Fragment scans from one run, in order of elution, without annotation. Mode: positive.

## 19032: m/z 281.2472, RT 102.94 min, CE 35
152.916[2%]
156.847[2%]
171.039[2%]
179.034[4%]
183.121[3%]
185.046[4%]
197.116[5%]
199.060[3%]
211.122[7%]
221.194[2%]
225.103[5%]
238.873[1%]
245.241[13%]
263.156[100%]

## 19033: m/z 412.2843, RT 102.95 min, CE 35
134.957[4%]
175.009[8%]
222.967[3%]
285.294[4%]
290.189[3%]
311.186[22%]
312.234[27%]
313.249[11%]
314.300[11%]
321.373[3%]
339.256[85%]
340.255[100%]
341.295[10%]
342.329[6%]

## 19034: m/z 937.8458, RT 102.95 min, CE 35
373.367[5%]
390.902[2%]
417.092[5%]
429.421[13%]
447.122[1%]
619.514[1%]
625.508[100%]
642.359[4%]
643.119[20%]
665.979[8%]
681.320[4%]
852.207[1%]
863.902[12%]
880.100[1%]

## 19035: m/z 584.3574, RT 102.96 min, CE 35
297.209[20%]
387.354[27%]
402.296[29%]
403.355[25%]
453.837[15%]
476.062[14%]
516.857[21%]
527.538[15%]
535.366[31%]
539.388[15%]
551.626[17%]
553.144[100%]
565.355[54%]
566.612[57%]

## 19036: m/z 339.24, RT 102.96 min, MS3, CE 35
161.064[24%]
172.925[13%]
185.002[21%]
187.142[15%]
199.214[15%]
201.150[13%]
211.062[16%]
213.173[20%]
223.028[15%]
225.208[13%]
227.188[17%]
309.296[13%]
311.307[100%]
321.225[70%]

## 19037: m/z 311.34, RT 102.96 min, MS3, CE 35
135.068[72%]
146.817[20%]
161.152[28%]
171.208[20%]
173.076[28%]
183.166[27%]
185.188[73%]
187.000[100%]
201.137[79%]
211.015[23%]
215.053[84%]
227.047[15%]
229.095[68%]
265.264[13%]

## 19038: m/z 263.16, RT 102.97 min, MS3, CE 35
120.872[2%]
137.173[3%]
149.044[3%]
161.113[4%]
163.182[5%]
165.043[3%]
175.100[3%]
179.153[3%]
188.997[4%]
193.227[2%]
203.147[2%]
205.200[2%]
217.074[2%]
245.283[100%]

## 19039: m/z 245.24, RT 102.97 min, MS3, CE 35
80.948[20%]
95.204[7%]
108.694[7%]
123.030[16%]
132.890[10%]
134.805[52%]
137.196[21%]
147.093[56%]
149.194[32%]
161.040[64%]
163.054[50%]
174.999[71%]
189.086[92%]
203.179[100%]

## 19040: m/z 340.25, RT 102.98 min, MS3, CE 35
149.103[12%]
185.119[23%]
186.042[15%]
198.975[18%]
200.331[14%]
201.088[17%]
213.046[18%]
214.213[21%]
226.003[19%]
227.261[15%]
228.208[19%]
310.156[20%]
312.271[100%]
322.287[52%]

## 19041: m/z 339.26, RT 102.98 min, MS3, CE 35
131.018[18%]
134.843[32%]
148.878[17%]
185.120[20%]
197.016[20%]
201.044[44%]
211.353[21%]
213.074[35%]
214.094[18%]
222.934[19%]
225.157[47%]
242.864[22%]
311.311[42%]
321.150[100%]

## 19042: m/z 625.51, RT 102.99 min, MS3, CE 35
284.772[1%]
355.116[6%]
371.212[3%]
373.247[100%]
391.107[38%]
481.123[4%]
532.366[6%]
549.639[4%]

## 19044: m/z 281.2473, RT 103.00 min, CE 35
157.008[2%]
165.028[2%]
169.092[1%]
171.108[2%]
179.097[2%]
183.067[3%]
185.125[3%]
197.053[4%]
211.109[4%]
221.158[3%]
225.029[4%]
239.157[1%]
245.197[16%]
263.154[100%]

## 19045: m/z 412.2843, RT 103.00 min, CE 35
134.933[5%]
161.088[3%]
175.124[6%]
285.310[4%]
290.297[3%]
311.241[25%]
312.263[14%]
313.317[17%]
314.350[5%]
321.292[3%]
339.255[100%]
340.255[59%]
341.307[10%]
395.336[3%]

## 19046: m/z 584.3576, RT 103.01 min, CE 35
192.981[27%]
327.061[22%]
332.327[25%]
357.238[100%]
396.748[27%]
403.360[26%]
524.376[34%]
528.513[31%]
535.103[24%]
535.795[19%]
548.337[20%]
553.509[34%]
566.614[67%]
567.246[23%]

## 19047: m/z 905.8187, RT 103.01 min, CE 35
298.081[6%]
448.166[8%]
513.688[6%]
517.103[13%]
528.582[6%]
584.498[6%]
614.248[14%]
625.772[12%]
719.758[17%]
751.542[9%]
869.627[14%]
887.102[18%]
888.006[100%]
890.544[9%]

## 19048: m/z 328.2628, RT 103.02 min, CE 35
97.869[27%]
126.066[21%]
131.025[36%]
145.134[18%]
159.089[24%]
173.134[29%]
189.059[26%]
215.128[40%]
218.196[37%]
220.145[17%]
229.197[100%]
257.264[33%]
281.959[23%]
310.334[33%]

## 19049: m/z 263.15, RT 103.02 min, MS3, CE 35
132.972[2%]
136.957[2%]
146.932[2%]
149.158[4%]
151.138[3%]
161.130[4%]
162.989[5%]
165.080[3%]
175.175[3%]
179.049[3%]
189.035[4%]
203.080[2%]
205.008[2%]
245.171[100%]

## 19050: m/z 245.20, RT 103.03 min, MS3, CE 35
92.997[8%]
119.057[18%]
121.054[12%]
123.156[9%]
133.028[26%]
147.183[37%]
149.086[9%]
151.227[14%]
161.112[100%]
163.226[35%]
175.135[66%]
189.037[18%]
203.065[19%]
217.235[12%]

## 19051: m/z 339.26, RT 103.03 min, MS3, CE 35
161.018[26%]
185.079[40%]
187.087[21%]
199.141[23%]
200.985[18%]
211.161[26%]
213.078[36%]
223.086[20%]
239.180[22%]
241.204[21%]
293.190[20%]
309.318[22%]
311.337[100%]
321.290[77%]

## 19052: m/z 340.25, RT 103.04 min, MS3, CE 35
158.111[31%]
161.074[29%]
174.997[14%]
186.160[27%]
198.048[26%]
199.132[17%]
201.047[32%]
213.009[22%]
214.092[38%]
240.164[14%]
242.057[14%]
266.166[21%]
312.203[92%]
322.258[100%]

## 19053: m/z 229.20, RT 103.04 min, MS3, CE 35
118.709[13%]
131.000[47%]
133.076[9%]
147.506[10%]
149.010[11%]
161.081[8%]
173.115[100%]
187.128[35%]
201.289[13%]

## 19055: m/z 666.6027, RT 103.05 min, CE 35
321.118[8%]
530.199[18%]
567.523[35%]
581.669[13%]
582.558[14%]
585.487[100%]
596.240[17%]
599.799[13%]
603.085[18%]
617.127[21%]
634.790[21%]
647.877[43%]
648.565[83%]
649.598[28%]

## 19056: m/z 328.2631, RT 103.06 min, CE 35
118.962[24%]
126.160[32%]
131.047[52%]
143.047[26%]
159.201[46%]
161.074[23%]
173.150[28%]
189.154[34%]
215.108[36%]
218.240[49%]
229.290[100%]
239.155[44%]
257.311[83%]
310.384[39%]

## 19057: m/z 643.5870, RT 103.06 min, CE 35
316.930[5%]
372.188[5%]
463.280[7%]
512.425[4%]
554.378[6%]
569.852[4%]
580.557[4%]
581.451[4%]
585.542[4%]
599.563[4%]
600.490[5%]
606.947[7%]
625.556[100%]
626.509[29%]

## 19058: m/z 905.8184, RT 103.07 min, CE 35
555.857[9%]
562.351[6%]
585.562[6%]
625.665[12%]
630.763[7%]
730.256[7%]
769.461[11%]
834.872[10%]
841.587[6%]
843.758[6%]
853.947[9%]
887.593[68%]
888.209[100%]
889.159[7%]

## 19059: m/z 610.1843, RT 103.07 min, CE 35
221.066[3%]
267.110[14%]
281.163[7%]
284.936[2%]
327.366[1%]
355.062[100%]
371.016[4%]
415.191[3%]
489.097[1%]
561.321[2%]
577.009[3%]
591.491[7%]
592.360[2%]
593.023[1%]

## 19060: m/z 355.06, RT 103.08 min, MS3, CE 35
267.015[100%]
284.966[20%]
307.951[3%]
339.037[11%]

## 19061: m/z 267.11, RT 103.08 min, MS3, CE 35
95.042[4%]
250.978[100%]

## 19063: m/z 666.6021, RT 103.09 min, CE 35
385.345[17%]
530.524[29%]
554.548[48%]
567.430[73%]
568.226[24%]
585.494[100%]
596.415[22%]
599.331[17%]
603.146[55%]
606.648[22%]
634.950[22%]
647.959[72%]
648.692[97%]
649.645[58%]

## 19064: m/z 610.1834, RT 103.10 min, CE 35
221.134[6%]
251.072[1%]
267.069[18%]
281.090[9%]
327.360[1%]
339.110[1%]
355.121[100%]
371.063[4%]
414.961[2%]
531.312[1%]
549.502[2%]
577.016[4%]
591.459[13%]
592.569[5%]

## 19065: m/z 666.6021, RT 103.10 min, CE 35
382.263[59%]
485.285[33%]
543.520[49%]
568.333[35%]
582.343[67%]
583.310[38%]
586.402[34%]
596.422[98%]
609.446[25%]
618.652[24%]
631.219[31%]
648.881[29%]
649.550[100%]
650.409[35%]

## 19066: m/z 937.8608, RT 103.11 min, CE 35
414.126[54%]
417.074[78%]
431.128[100%]
445.961[75%]
625.272[86%]
643.248[64%]
655.675[65%]
666.342[34%]
668.778[40%]
682.935[43%]
685.558[48%]
825.018[19%]
879.578[34%]
921.834[48%]

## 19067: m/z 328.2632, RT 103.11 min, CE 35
97.969[22%]
131.094[27%]
147.195[31%]
159.180[20%]
169.126[27%]
170.844[24%]
194.187[55%]
218.117[77%]
228.042[23%]
229.177[100%]
257.167[69%]
300.373[46%]
310.194[24%]
313.320[24%]

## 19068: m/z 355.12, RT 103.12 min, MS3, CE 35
266.978[100%]
269.101[1%]
285.003[14%]
308.109[5%]
339.227[6%]

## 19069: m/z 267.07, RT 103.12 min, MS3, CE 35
251.060[100%]

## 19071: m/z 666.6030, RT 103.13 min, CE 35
327.381[17%]
328.211[24%]
530.307[18%]
553.581[17%]
567.569[36%]
585.543[63%]
596.503[20%]
603.249[37%]
617.221[60%]
630.970[21%]
638.319[23%]
647.649[49%]
648.530[100%]
649.745[24%]

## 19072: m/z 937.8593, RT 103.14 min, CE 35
304.778[12%]
373.382[15%]
417.250[90%]
431.167[37%]
531.389[10%]
583.684[11%]
625.573[100%]
643.268[31%]
685.700[45%]
741.350[13%]
863.855[15%]
870.641[14%]
919.366[26%]
920.780[16%]

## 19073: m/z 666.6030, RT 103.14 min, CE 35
286.259[16%]
382.429[45%]
401.160[14%]
531.138[18%]
554.372[42%]
568.448[42%]
582.383[93%]
584.037[19%]
586.378[35%]
596.431[90%]
597.452[27%]
600.533[20%]
631.506[14%]
649.709[100%]

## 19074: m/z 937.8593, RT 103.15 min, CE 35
417.160[100%]
418.369[31%]
431.244[28%]
435.075[10%]
449.243[8%]
472.135[8%]
502.372[6%]
565.990[7%]
625.443[26%]
626.694[17%]
669.393[14%]
685.734[10%]
686.748[11%]
920.637[11%]

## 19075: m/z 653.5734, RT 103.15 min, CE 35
215.111[15%]
303.111[14%]
303.919[14%]
327.039[24%]
355.430[24%]
369.398[29%]
383.345[100%]
388.895[16%]
401.258[23%]
568.359[17%]
586.464[40%]
604.370[18%]
625.299[11%]
635.665[53%]

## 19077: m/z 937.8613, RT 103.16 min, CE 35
417.087[100%]
430.863[27%]
455.324[12%]
582.153[23%]
617.072[17%]
625.706[55%]
642.016[11%]
642.967[15%]
657.629[16%]
669.701[12%]
685.464[18%]
781.198[11%]
863.781[19%]
919.470[23%]

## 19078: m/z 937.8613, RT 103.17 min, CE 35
287.103[46%]
417.106[97%]
418.249[100%]
431.131[53%]
433.331[18%]
435.057[27%]
626.367[58%]
626.968[24%]
670.565[19%]
685.694[41%]
686.554[27%]
768.640[16%]
853.810[16%]
888.854[34%]

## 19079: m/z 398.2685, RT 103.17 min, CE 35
135.050[76%]
145.132[14%]
173.066[11%]
175.077[74%]
183.113[12%]
199.193[18%]
217.150[11%]
276.239[45%]
283.309[14%]
295.360[20%]
302.314[16%]
313.278[100%]
315.322[12%]
368.299[17%]

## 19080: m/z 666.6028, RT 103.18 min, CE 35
286.152[21%]
311.360[17%]
382.418[30%]
435.913[32%]
523.769[20%]
554.351[42%]
568.372[47%]
582.342[100%]
595.992[53%]
596.827[23%]
621.942[19%]
626.796[27%]
649.276[99%]
650.004[21%]

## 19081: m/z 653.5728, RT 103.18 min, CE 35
310.273[24%]
333.296[19%]
355.315[31%]
369.244[39%]
383.361[94%]
401.190[30%]
485.697[18%]
568.311[24%]
579.844[31%]
582.643[21%]
586.524[45%]
593.595[21%]
604.378[62%]
635.493[100%]

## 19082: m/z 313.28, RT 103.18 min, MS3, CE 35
130.996[49%]
158.938[61%]
163.151[45%]
165.382[27%]
173.147[73%]
182.530[52%]
186.776[100%]
189.251[78%]
201.113[58%]
225.274[89%]
239.170[96%]
295.280[61%]

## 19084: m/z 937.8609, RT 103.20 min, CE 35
373.093[6%]
417.111[100%]
418.169[12%]
431.037[58%]
432.064[22%]
450.369[8%]
625.487[19%]
626.558[17%]
642.872[11%]
669.204[7%]
685.800[13%]
686.548[8%]
853.903[8%]
920.619[8%]

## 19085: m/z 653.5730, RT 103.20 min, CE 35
283.938[19%]
303.126[16%]
327.209[14%]
350.660[12%]
369.457[33%]
383.286[100%]
389.300[33%]
401.267[40%]
578.698[13%]
579.683[13%]
582.290[13%]
604.289[29%]
610.380[12%]
635.520[84%]

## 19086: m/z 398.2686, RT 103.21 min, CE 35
135.007[100%]
144.961[21%]
161.005[15%]
162.996[17%]
175.042[40%]
224.237[20%]
236.270[15%]
276.252[78%]
288.345[14%]
295.294[19%]
313.155[43%]
315.305[17%]
368.400[22%]
380.424[32%]

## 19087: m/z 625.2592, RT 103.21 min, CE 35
323.348[5%]
373.297[6%]
493.902[8%]
521.414[23%]
537.360[23%]
538.462[100%]
539.514[5%]
548.460[6%]
565.275[78%]
566.291[15%]
576.387[5%]
581.314[71%]
606.681[7%]
607.307[97%]

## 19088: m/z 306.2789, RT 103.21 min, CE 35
94.868[24%]
108.995[22%]
121.063[19%]
122.933[34%]
134.994[37%]
142.073[19%]
149.096[17%]
173.030[18%]
191.213[25%]
205.129[100%]
214.895[24%]
224.110[30%]
233.214[20%]
277.980[15%]

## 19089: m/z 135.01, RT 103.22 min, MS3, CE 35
107.042[100%]

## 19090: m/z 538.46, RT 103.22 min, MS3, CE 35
421.359[2%]
451.290[5%]
465.329[100%]
466.325[16%]
474.362[1%]
475.590[2%]
477.290[2%]
479.416[10%]
493.237[74%]
494.335[10%]
509.371[44%]
511.472[2%]
523.317[84%]
524.243[2%]

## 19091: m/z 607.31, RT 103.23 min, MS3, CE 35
397.124[2%]
503.608[2%]
531.075[6%]
534.535[4%]
535.406[3%]
547.330[100%]
548.472[10%]
551.642[1%]
563.083[2%]
563.931[2%]
575.199[15%]
579.411[30%]
589.060[2%]
592.552[1%]

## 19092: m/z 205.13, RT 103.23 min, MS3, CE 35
60.380[9%]
93.061[13%]
95.331[15%]
108.940[24%]
121.045[100%]
122.880[18%]
135.086[75%]
149.220[4%]
163.246[4%]
177.193[13%]

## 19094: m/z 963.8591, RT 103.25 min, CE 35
373.188[7%]
391.037[1%]
429.365[7%]
447.039[3%]
625.475[100%]
642.777[13%]
643.399[5%]
644.306[1%]
666.033[3%]
681.559[1%]
889.955[16%]

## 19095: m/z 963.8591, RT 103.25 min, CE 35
373.325[9%]
374.338[7%]
391.961[2%]
429.238[6%]
625.514[100%]
626.563[93%]
642.360[7%]
643.002[26%]
644.201[21%]
666.183[9%]
667.278[6%]
681.581[3%]
889.918[14%]
891.021[21%]

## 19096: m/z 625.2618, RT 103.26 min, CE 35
258.121[5%]
493.345[9%]
503.114[5%]
521.287[14%]
537.310[15%]
538.419[73%]
539.373[12%]
547.337[5%]
565.411[31%]
566.477[16%]
575.213[6%]
581.365[46%]
589.446[4%]
607.401[100%]

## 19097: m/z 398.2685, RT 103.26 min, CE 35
135.017[100%]
161.183[24%]
175.057[56%]
195.203[15%]
217.044[12%]
225.277[19%]
236.221[18%]
276.188[58%]
295.331[28%]
313.347[62%]
356.146[13%]
368.363[21%]
370.174[13%]
380.406[16%]

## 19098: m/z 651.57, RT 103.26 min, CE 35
265.212[12%]
311.228[5%]
351.223[22%]
369.246[37%]
399.330[4%]
566.667[4%]
577.601[100%]
579.438[6%]
592.496[6%]
595.492[31%]
619.447[6%]
632.741[6%]
633.542[10%]
634.417[8%]

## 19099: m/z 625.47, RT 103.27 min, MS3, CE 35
286.436[1%]
355.578[3%]
371.620[4%]
373.222[100%]
386.950[1%]
389.433[7%]
390.784[19%]
391.396[4%]
414.035[6%]

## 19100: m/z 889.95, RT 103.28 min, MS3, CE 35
372.770[54%]
625.567[41%]
642.657[11%]
691.967[14%]
697.490[23%]
750.266[43%]
812.335[13%]
875.161[15%]
886.031[100%]

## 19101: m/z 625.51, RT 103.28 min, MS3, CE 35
355.108[1%]
371.463[1%]
373.308[100%]
390.923[11%]
391.604[4%]
413.890[8%]
414.626[1%]

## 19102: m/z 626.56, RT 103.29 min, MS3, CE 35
260.756[3%]
355.034[2%]
373.211[100%]
374.298[43%]
391.008[37%]
392.047[17%]
405.842[3%]
413.537[2%]
414.166[16%]

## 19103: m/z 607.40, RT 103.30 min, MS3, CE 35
219.460[3%]
257.054[4%]
371.229[3%]
499.350[2%]
519.594[11%]
534.502[9%]
547.397[100%]
548.452[20%]
575.498[11%]
579.230[39%]
589.388[18%]

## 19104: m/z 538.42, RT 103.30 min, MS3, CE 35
355.390[5%]
421.517[9%]
434.310[4%]
451.185[24%]
451.879[4%]
465.412[100%]
466.356[19%]
478.350[5%]
479.496[14%]
492.259[14%]
493.426[100%]
494.485[6%]
509.354[47%]
523.280[94%]

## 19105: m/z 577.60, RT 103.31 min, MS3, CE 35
185.072[14%]
227.062[4%]
307.099[3%]
323.127[6%]
325.374[100%]
343.222[17%]
419.392[8%]
423.347[9%]
507.592[5%]
549.944[4%]
561.777[34%]

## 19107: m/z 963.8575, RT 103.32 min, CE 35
373.324[10%]
390.919[2%]
429.319[6%]
447.036[2%]
625.483[100%]
626.130[2%]
627.237[1%]
642.961[20%]
643.900[2%]
645.153[1%]
665.839[4%]
681.547[1%]
889.948[13%]
913.390[1%]

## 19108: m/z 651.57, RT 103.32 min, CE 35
311.220[6%]
325.329[3%]
327.186[4%]
351.362[15%]
369.282[24%]
507.563[3%]
550.212[3%]
575.754[3%]
577.575[100%]
595.261[29%]
615.618[3%]
617.458[3%]
632.528[5%]
633.394[10%]

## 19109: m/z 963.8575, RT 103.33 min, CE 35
339.720[3%]
374.108[10%]
429.220[3%]
430.179[2%]
448.138[5%]
625.347[67%]
626.458[100%]
643.472[5%]
665.829[3%]
777.735[18%]
779.589[9%]
796.081[14%]
817.008[7%]
890.825[20%]

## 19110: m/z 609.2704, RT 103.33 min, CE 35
515.356[5%]
531.344[23%]
532.347[2%]
548.306[3%]
549.286[4%]
559.313[11%]
560.491[1%]
563.420[5%]
577.354[8%]
591.300[100%]
592.424[7%]

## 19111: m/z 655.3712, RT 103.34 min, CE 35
383.344[2%]
394.303[17%]
420.421[1%]
457.422[6%]
485.198[2%]
542.355[100%]
543.362[2%]
552.389[2%]
569.816[3%]
570.432[24%]
583.294[1%]
622.748[1%]
636.666[4%]
637.420[5%]

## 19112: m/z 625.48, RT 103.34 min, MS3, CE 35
183.804[3%]
373.420[100%]
391.263[3%]

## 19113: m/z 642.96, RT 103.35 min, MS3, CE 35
172.167[100%]

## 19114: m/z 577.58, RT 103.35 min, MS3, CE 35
219.307[3%]
247.326[10%]
269.128[9%]
302.536[4%]
307.164[3%]
309.406[11%]
323.395[6%]
325.333[100%]
366.180[11%]
407.425[3%]
519.354[3%]
549.601[18%]
559.389[11%]
561.533[18%]

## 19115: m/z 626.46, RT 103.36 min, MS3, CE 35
357.185[1%]
371.476[1%]
373.295[100%]
374.345[34%]
388.989[1%]
389.749[5%]
391.070[53%]
392.325[2%]
413.812[5%]
414.529[3%]
415.199[6%]
556.462[2%]

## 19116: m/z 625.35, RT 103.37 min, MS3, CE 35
355.148[4%]
371.296[4%]
373.170[100%]
390.800[26%]
391.533[7%]
406.977[3%]
414.212[9%]

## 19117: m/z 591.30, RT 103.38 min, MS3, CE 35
323.592[1%]
459.509[1%]
499.350[4%]
503.375[1%]
513.376[2%]
515.375[13%]
531.382[100%]
532.424[1%]
541.287[2%]
559.391[31%]

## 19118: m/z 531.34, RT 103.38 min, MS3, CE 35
430.456[6%]
459.359[29%]
469.392[24%]
472.364[32%]
474.381[14%]
475.426[55%]
476.594[6%]
485.531[23%]
486.248[18%]
487.469[100%]
489.477[20%]
502.372[17%]
503.406[57%]
513.431[6%]

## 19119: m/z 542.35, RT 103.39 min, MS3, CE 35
173.097[6%]
228.919[10%]
241.237[8%]
281.628[5%]
307.347[17%]
312.072[6%]
317.202[29%]
368.510[6%]
394.227[100%]
420.344[23%]
429.279[14%]
431.232[6%]
457.334[68%]
459.468[7%]

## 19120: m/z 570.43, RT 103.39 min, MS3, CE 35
370.330[17%]
457.250[100%]
461.694[11%]
485.148[18%]
542.319[25%]

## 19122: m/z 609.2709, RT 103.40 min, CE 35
515.407[3%]
521.468[1%]
531.345[28%]
532.391[2%]
536.420[1%]
541.381[1%]
548.317[8%]
549.384[4%]
550.336[1%]
559.315[11%]
563.385[4%]
577.336[9%]
591.335[100%]
592.386[10%]

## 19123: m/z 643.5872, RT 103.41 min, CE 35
172.905[10%]
262.232[48%]
341.112[54%]
371.377[9%]
383.308[8%]
425.663[34%]
463.475[29%]
520.255[13%]
530.412[39%]
588.669[13%]
599.626[54%]
612.375[32%]
625.511[100%]
626.385[37%]

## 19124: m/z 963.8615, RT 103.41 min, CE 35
373.185[4%]
429.189[6%]
619.547[4%]
625.455[100%]
642.443[2%]
643.121[4%]
666.156[2%]
691.491[4%]
711.616[2%]
889.832[16%]
913.460[1%]
917.742[1%]
945.446[3%]
946.698[2%]

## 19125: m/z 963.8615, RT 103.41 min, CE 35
373.166[11%]
374.301[5%]
429.202[10%]
430.474[5%]
625.474[98%]
626.520[100%]
642.332[6%]
643.164[22%]
644.200[12%]
665.716[4%]
666.548[5%]
889.864[10%]
890.906[22%]
946.752[5%]

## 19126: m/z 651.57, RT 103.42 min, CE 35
198.858[4%]
224.275[5%]
311.180[4%]
351.417[10%]
369.361[35%]
461.248[6%]
529.441[5%]
545.568[5%]
577.694[100%]
594.985[24%]
602.022[4%]
632.688[11%]
633.674[12%]
634.577[8%]

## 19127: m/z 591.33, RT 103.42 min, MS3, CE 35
487.357[2%]
497.525[1%]
499.385[5%]
513.249[2%]
515.379[9%]
531.327[100%]
532.468[2%]
541.384[2%]
559.359[28%]

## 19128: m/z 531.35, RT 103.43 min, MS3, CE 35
458.365[17%]
459.381[20%]
469.477[14%]
472.298[28%]
474.382[16%]
475.419[78%]
485.395[26%]
486.463[19%]
487.385[100%]
488.498[13%]
489.319[21%]
502.409[24%]
503.486[88%]
513.429[15%]

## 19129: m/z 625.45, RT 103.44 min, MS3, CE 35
200.730[8%]
273.176[20%]
370.575[10%]
373.350[100%]
388.976[20%]
391.189[45%]
414.188[13%]
455.475[9%]

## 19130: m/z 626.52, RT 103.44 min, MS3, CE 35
373.653[6%]
374.319[100%]
376.271[27%]
384.571[20%]
392.423[69%]
414.839[26%]

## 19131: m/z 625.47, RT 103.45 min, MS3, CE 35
373.266[100%]
390.811[31%]
391.446[6%]
413.932[28%]
620.390[4%]

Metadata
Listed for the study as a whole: food metagenome, blank sample
Instrument: LTQ-FT (Thermo Fisher Scientific)
Sample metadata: organism: food metagenome; food: Pork sausage Vienna
Project: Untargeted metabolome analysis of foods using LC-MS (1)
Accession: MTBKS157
